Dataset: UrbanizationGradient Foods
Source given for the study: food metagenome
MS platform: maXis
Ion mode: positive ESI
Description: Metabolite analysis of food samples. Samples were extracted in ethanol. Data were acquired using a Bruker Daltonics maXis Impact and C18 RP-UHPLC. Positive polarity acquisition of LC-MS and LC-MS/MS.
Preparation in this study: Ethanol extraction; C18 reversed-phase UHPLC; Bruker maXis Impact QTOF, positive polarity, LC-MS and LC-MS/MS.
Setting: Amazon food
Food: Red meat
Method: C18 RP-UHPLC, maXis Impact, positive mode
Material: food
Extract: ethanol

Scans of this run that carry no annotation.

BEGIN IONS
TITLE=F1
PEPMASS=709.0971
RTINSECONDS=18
88.0752 18
89.0799 2
174.0114 2
203.0533 4
365.1062 2
477.9870 2
540.0143 3
622.0289 100
623.0325 17
624.0288 3
END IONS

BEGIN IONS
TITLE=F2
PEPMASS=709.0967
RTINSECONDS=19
88.0752 17
203.0516 3
540.0054 5
622.0294 100
623.0312 12
624.0361 3
END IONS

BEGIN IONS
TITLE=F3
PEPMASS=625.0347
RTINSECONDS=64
393.9703 2
475.9930 2
477.9891 5
540.0057 11
558.0155 4
622.0289 100
623.0317 19
END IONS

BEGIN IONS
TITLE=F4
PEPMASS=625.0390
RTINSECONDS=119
393.9717 3
455.9868 2
475.9938 2
477.9897 4
540.0061 11
558.0171 4
622.0290 100
623.0316 19
END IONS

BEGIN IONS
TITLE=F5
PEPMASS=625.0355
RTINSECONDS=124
393.9706 3
455.9875 2
475.9931 2
477.9882 4
540.0057 11
558.0161 3
622.0286 100
623.0317 19
END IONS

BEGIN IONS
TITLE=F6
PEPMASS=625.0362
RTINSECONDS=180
393.9701 2
455.9864 2
475.9940 2
477.9890 4
540.0059 12
558.0157 4
622.0288 100
623.0317 19
END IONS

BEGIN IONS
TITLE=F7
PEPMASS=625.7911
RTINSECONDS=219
393.9721 3
455.9879 2
475.9915 3
476.9947 2
477.9907 4
478.9902 3
540.0078 8
541.0082 9
558.0155 3
559.0154 2
622.0287 37
623.0313 100
624.0333 18
END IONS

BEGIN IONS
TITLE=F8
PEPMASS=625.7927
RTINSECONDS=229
163.0381 3
331.9544 2
393.9703 4
415.9733 2
477.9902 4
478.9924 3
535.7615 2
540.0052 7
541.0095 8
542.0159 2
558.0159 3
559.0214 3
616.7859 4
617.2889 2
622.0287 38
623.0323 100
624.0326 15
END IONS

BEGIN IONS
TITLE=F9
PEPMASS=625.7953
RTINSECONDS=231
163.0389 5
393.9695 4
394.9742 2
413.9760 2
455.9864 2
475.9934 3
477.9888 5
478.9913 3
540.0063 7
541.0091 9
558.0181 3
559.0192 3
622.0293 41
623.0316 100
624.0349 16
END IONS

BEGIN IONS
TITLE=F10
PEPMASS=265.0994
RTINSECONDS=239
133.1005 7
167.0616 8
185.0715 5
206.0836 100
207.0889 15
208.0969 5
219.0921 31
220.0972 5
235.0864 6
237.1048 5
247.0862 41
248.0898 15
265.0975 84
END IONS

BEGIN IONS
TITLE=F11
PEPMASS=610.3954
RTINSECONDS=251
255.2115 22
279.1206 6
295.1178 8
301.0708 100
302.0752 17
327.1415 5
435.2683 12
436.2784 5
545.3492 8
592.3871 72
593.3884 29
594.3899 7
610.3947 35
END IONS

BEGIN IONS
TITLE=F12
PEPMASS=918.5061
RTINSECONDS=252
125.0213 4
303.0503 4
900.5067 5
901.5023 4
918.5037 100
END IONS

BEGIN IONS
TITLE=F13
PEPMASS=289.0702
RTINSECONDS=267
84.9592 6
132.9625 7
135.0436 19
139.0752 5
145.0272 8
153.0178 100
154.0215 11
157.0166 5
163.0375 32
169.0213 7
171.0316 5
177.0925 6
289.0692 9
END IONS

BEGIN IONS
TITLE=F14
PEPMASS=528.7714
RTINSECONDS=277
123.0423 16
137.0560 9
139.0089 9
153.0528 6
164.0789 9
175.0258 7
181.0798 9
223.0903 6
241.0712 6
295.1118 6
416.3555 7
417.3541 8
457.1965 8
457.7018 9
458.2106 8
519.7687 8
520.2581 7
528.7722 100
END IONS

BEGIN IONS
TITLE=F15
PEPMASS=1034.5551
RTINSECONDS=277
255.2223 5
416.3573 4
578.4069 5
622.0337 4
1034.5525 100
END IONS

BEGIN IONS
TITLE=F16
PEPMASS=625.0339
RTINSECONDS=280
393.9713 2
455.9889 2
475.9933 3
477.9890 5
540.0059 11
558.0153 4
622.0286 100
623.0315 19
END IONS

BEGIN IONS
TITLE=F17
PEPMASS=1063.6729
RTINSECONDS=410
104.1066 30
184.0727 38
185.0768 5
337.2697 4
387.2922 6
483.2456 13
502.3316 10
507.2493 11
520.3400 100
521.3434 22
526.3307 5
542.3210 30
543.3242 7
544.3395 75
545.3442 29
546.3478 8
566.3250 15
1063.6633 17
END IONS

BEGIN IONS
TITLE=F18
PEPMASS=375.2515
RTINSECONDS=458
99.0444 6
107.0807 6
113.0634 10
121.1003 9
123.0405 9
135.1159 6
149.0954 5
149.1310 8
157.0179 6
175.0284 6
207.1363 6
265.1034 8
319.1892 5
332.3060 6
375.2528 100
END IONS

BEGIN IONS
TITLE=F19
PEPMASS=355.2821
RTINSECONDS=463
109.1042 4
111.0798 3
121.0602 4
123.0417 6
123.0794 7
137.0611 3
139.0693 3
149.1294 5
164.0782 3
169.0862 3
175.1162 3
195.0996 3
205.1184 3
209.0796 12
251.0937 6
281.0981 4
353.1592 4
355.2824 100
END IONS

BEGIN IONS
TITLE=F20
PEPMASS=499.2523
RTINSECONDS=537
123.0410 20
123.0790 7
166.9867 12
181.0827 8
195.0976 12
197.0787 9
209.0768 7
223.0949 6
237.1095 14
239.0885 9
251.1264 6
253.1038 9
272.9723 27
298.9743 9
330.9488 100
331.9548 51
332.9478 29
333.9540 12
END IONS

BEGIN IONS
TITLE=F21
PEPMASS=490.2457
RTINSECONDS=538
121.1009 2
167.9934 100
168.9957 11
169.9901 10
472.2343 6
END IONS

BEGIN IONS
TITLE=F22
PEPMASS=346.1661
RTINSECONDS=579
81.0699 6
83.0859 2
95.0857 8
109.1011 15
123.1166 17
136.0212 3
137.1322 5
166.9856 6
167.9935 100
168.9962 10
169.9893 8
208.0248 22
209.0279 2
234.0406 8
346.1661 16
END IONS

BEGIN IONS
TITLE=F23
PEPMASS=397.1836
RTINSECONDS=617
123.0401 5
123.0793 4
134.0963 15
137.0951 3
177.0890 3
179.0676 2
181.0850 3
193.0851 3
209.0787 9
237.1107 3
267.1191 2
322.2545 2
323.2617 4
394.3474 100
395.3502 40
END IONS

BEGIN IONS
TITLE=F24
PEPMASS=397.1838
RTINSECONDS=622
121.0628 8
123.0410 15
123.0810 8
123.1182 5
134.0981 9
179.0684 7
193.0818 8
207.0988 6
209.0784 28
221.1184 6
223.0938 7
235.0938 5
237.1098 14
267.1209 10
394.3478 100
395.1717 6
395.3522 37
397.1822 6
END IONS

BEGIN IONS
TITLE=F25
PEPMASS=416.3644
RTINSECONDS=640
123.0804 5
150.0670 21
151.0752 100
152.0802 14
163.0748 2
164.0819 2
165.0904 3
177.0910 10
191.1068 18
192.1098 3
205.1216 4
416.3652 23
END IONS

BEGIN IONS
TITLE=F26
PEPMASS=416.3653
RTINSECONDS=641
122.0723 3
123.0802 4
150.0674 19
151.0750 100
152.0803 14
164.0833 3
177.0910 7
191.1063 21
192.1104 3
205.1222 4
416.3648 23
END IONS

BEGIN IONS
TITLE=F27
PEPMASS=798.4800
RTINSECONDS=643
123.0403 3
137.0564 3
167.9930 100
168.9965 9
169.9889 9
184.0734 7
209.0780 2
237.1093 4
259.2070 5
277.2163 3
333.2414 3
337.2742 9
416.3676 3
613.4841 3
780.4682 21
781.4694 11
782.4750 5
798.4792 19
END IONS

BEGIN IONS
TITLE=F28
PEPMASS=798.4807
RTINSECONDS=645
123.0421 3
137.0583 2
147.1162 2
167.9933 100
168.9963 12
169.9884 9
184.0727 4
259.2062 4
337.2742 10
338.2766 3
351.2524 2
444.2056 2
613.4849 2
780.4689 18
781.4730 9
782.4756 4
798.4803 15
END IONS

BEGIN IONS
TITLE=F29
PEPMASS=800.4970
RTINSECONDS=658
123.0412 2
167.9934 100
168.9960 9
169.9899 8
261.2225 3
279.2307 3
335.2579 2
337.2740 9
338.2763 2
353.2690 3
615.4961 3
782.4861 22
783.4883 12
784.4922 4
800.4971 13
END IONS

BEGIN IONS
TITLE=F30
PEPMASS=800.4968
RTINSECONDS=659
167.9933 100
168.9957 10
169.9891 10
261.2210 3
279.2325 4
335.2603 2
337.2738 11
353.2693 3
782.4841 23
783.4888 13
784.4872 5
800.4954 15
END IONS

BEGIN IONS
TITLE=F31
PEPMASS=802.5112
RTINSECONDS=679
123.0420 3
137.0583 3
167.9931 100
168.9949 7
169.9890 7
197.0798 4
209.0785 3
279.2322 4
337.2785 5
339.2901 6
340.2958 3
353.2709 3
443.2249 3
617.5129 3
784.5020 23
785.5037 12
786.4987 6
802.5103 14
END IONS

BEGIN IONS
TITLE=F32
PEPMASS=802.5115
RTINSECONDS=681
97.0634 2
137.0562 3
167.9932 100
168.9958 10
169.9898 12
184.0733 3
261.2186 3
279.2324 4
337.2721 3
339.2920 7
340.2968 2
353.2671 4
425.2223 3
617.5110 2
784.5006 20
785.5060 13
786.5062 5
802.5115 15
END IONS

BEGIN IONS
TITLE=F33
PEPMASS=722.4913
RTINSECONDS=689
383.1405 2
439.2033 14
440.2079 4
495.2666 84
496.2696 25
497.2729 4
551.3293 100
552.3330 36
553.3359 7
607.3914 87
608.3947 36
609.3972 8
663.4546 60
664.4573 27
665.4608 7
685.4363 23
686.4406 5
END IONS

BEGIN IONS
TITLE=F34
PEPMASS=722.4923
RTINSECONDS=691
383.1395 2
439.2035 16
440.2085 4
495.2661 89
496.2699 27
497.2733 6
551.3294 100
552.3325 39
553.3359 8
607.3920 92
608.3950 40
609.3969 8
663.4537 60
664.4567 30
665.4605 7
685.4365 26
686.4399 6
END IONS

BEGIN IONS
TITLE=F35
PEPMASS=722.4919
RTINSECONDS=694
383.1412 2
439.2042 18
440.2073 5
495.2668 91
496.2699 29
497.2731 5
551.3290 100
552.3323 37
553.3354 8
607.3917 86
608.3950 35
609.3979 7
663.4533 56
664.4573 24
665.4612 6
685.4366 26
686.4393 5
END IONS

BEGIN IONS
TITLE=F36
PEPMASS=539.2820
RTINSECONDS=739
123.0414 35
137.0562 16
179.0666 16
181.0831 15
221.1154 12
223.0946 16
235.1315 17
237.1085 23
249.1073 13
251.1253 14
253.1040 15
281.2928 18
282.2791 100
283.2841 21
293.1718 12
295.1489 26
299.3056 27
537.2589 21
END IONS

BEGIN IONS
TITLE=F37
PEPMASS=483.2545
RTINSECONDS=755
123.0414 100
137.0576 34
179.0672 25
181.0837 49
193.0847 31
197.0781 28
207.0995 21
209.0778 51
221.1157 34
223.0947 41
235.1307 38
237.1087 80
255.1206 24
267.1199 20
295.1519 35
351.1772 30
481.2390 26
483.2581 32
END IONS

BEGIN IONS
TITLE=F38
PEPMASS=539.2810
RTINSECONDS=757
123.0413 68
177.0885 27
179.0666 31
181.0829 44
193.0835 35
195.1000 32
197.0788 37
209.0771 44
235.1303 38
237.1100 54
279.1190 33
282.2789 100
293.1371 30
295.1156 38
295.1517 38
537.2625 34
537.2983 32
539.2844 26
END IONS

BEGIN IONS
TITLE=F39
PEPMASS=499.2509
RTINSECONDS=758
123.0416 100
137.0574 33
163.0748 23
179.0668 24
181.0831 32
195.1013 34
197.0771 32
209.0773 47
221.1125 26
223.0923 23
235.1324 25
237.1089 41
253.1056 37
255.1209 26
267.1218 27
295.1515 31
367.1728 27
499.2480 27
END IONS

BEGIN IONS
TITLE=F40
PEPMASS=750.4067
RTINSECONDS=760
123.0410 7
137.0566 6
179.0686 4
181.0832 4
195.0967 4
197.0780 6
209.0788 6
211.0926 4
255.1207 5
271.1148 5
329.1560 5
367.1719 3
385.1803 5
413.1778 3
709.3813 100
710.3843 51
711.3802 51
712.3848 17
END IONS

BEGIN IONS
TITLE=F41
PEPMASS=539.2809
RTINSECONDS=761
123.0416 77
137.0572 32
177.0887 28
179.0668 24
181.0820 31
193.0822 25
197.0778 25
209.0785 41
237.1108 45
251.1250 29
267.1181 18
282.2794 100
283.2821 19
293.1373 27
295.1140 24
295.1490 34
311.1451 24
537.2598 21
END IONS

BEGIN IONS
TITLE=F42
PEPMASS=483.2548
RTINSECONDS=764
121.0628 27
123.0420 100
137.0563 30
179.0682 29
181.0826 45
193.0829 35
195.0980 33
197.0779 29
209.0766 48
223.0954 35
235.1300 37
237.1113 78
251.1250 31
255.1193 23
267.1209 28
295.1502 36
351.1780 24
483.2549 27
END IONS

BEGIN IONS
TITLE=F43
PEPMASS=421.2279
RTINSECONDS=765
123.0420 54
146.9817 40
163.0725 23
179.0666 36
181.0837 29
193.0827 35
205.0844 22
235.1307 27
237.1100 42
249.1111 30
277.1369 28
293.1355 23
321.1454 44
363.1774 22
419.1944 29
419.2347 27
419.3115 51
421.2234 100
END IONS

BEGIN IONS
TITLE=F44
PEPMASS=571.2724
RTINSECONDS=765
123.0414 100
137.0567 36
179.0662 30
181.0844 36
193.0840 22
195.0983 23
197.0778 60
209.0797 29
211.0942 23
221.1126 26
237.1104 56
253.1029 28
295.1512 39
311.1461 32
313.1616 25
323.1420 23
325.1640 28
329.1570 66
END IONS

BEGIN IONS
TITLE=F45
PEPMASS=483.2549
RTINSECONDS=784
121.0623 29
123.0415 100
137.0563 37
179.0664 31
181.0834 46
193.0833 37
195.0987 30
197.0790 44
207.0991 28
209.0781 65
221.1148 34
223.0945 62
235.1296 41
237.1087 69
295.1501 60
351.1805 30
481.2451 41
483.2542 31
END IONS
